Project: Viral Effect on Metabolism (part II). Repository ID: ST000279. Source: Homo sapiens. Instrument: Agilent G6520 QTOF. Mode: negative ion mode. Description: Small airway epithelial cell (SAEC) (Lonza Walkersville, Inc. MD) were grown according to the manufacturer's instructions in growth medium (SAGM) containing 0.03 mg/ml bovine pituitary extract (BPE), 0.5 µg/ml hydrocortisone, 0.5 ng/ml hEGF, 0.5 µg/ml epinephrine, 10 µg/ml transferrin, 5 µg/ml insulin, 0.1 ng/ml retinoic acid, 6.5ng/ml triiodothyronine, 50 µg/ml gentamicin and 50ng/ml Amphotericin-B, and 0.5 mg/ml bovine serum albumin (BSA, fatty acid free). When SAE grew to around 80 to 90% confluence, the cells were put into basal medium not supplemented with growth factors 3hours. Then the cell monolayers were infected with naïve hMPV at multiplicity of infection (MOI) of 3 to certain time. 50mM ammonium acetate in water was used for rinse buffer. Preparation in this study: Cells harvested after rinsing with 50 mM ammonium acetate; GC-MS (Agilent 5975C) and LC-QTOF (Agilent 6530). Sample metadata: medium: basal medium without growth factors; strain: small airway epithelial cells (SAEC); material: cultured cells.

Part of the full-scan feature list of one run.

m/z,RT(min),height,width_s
234.923,20.82,1.5e3,85
352.857,20.85,1.0e3,68
293.890,20.85,1.0e3,56
440.870,20.85,8.9e2,39
325.019,20.85,7.7e2,16
134.974,20.87,1.2e3,7
202.053,20.87,8.0e2,45
351.000,20.89,1.4e3,10
591.334,20.89,1.2e3,66
186.981,20.89,1.2e3,10
565.329,20.89,7.9e2,12
297.026,20.90,7.9e2,6
199.170,20.92,8.6e2,28
608.377,20.92,8.5e2,9
358.881,20.94,1.0e3,8
380.903,20.95,8.8e2,50
192.069,20.95,8.1e2,49
517.285,20.95,7.9e2,6
249.021,20.99,1.8e3,32
204.916,20.99,9.3e2,10
254.905,20.99,8.4e2,31
293.893,20.99,8.2e2,15
188.938,21.00,7.7e2,17
270.881,21.02,9.4e2,49
274.883,21.02,9.0e2,12
499.274,21.02,7.9e2,6
419.274,21.04,9.3e2,39
253.071,21.04,8.1e2,40
204.912,21.05,1.2e3,70
288.910,21.05,1.1e3,21
325.022,21.05,7.6e2,28
275.105,21.07,8.8e2,72
176.979,21.07,7.7e2,21
318.886,21.07,7.7e2,84
565.322,21.09,7.7e2,51
261.127,21.10,7.9e2,45
232.181,21.12,8.5e2,11
605.996,21.14,1.0e3,42
419.266,21.14,8.0e2,7
391.251,21.17,1.1e3,49
